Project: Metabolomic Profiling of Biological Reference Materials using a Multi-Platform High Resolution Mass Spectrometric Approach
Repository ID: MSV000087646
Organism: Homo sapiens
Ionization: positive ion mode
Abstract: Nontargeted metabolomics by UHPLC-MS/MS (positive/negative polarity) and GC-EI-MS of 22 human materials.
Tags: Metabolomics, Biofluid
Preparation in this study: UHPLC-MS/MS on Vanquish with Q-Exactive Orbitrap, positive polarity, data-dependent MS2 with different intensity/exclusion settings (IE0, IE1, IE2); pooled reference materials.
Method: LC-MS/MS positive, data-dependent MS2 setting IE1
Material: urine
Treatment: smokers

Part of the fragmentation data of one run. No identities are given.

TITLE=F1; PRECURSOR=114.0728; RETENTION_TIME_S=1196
55.9346 : 1
72.0444 : 2
72.0808 : 3
72.9371 : 100
73.0467 : 3
86.0712 : 11
90.9476 : 54
91.0573 : 14
104.0817 : 3
108.9582 : 12
$$$$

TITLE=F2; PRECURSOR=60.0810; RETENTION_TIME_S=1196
59.9614 : 1
60.0446 : 100
60.0527 : 30
60.0810 : 36
$$$$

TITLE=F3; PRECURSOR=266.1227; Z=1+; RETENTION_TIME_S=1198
142.9818 : 11
156.9974 : 37
185.0285 : 13
197.0289 : 10
199.0444 : 49
241.0911 : 100
243.1067 : 42
266.1243 : 8
$$$$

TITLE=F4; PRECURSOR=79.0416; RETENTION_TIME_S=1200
51.0232 : 3
52.0310 : 5
53.0025 : 29
53.0388 : 9
53.5279 : 1
54.4138 : 1
55.0182 : 9
56.9651 : 100
58.5049 : 3
61.0286 : 1
61.0398 : 4
63.1551 : 1
63.9979 : 2
66.7456 : 1
67.5100 : 22
70.2512 : 2
76.5151 : 22
77.0129 : 2
79.0416 : 61
$$$$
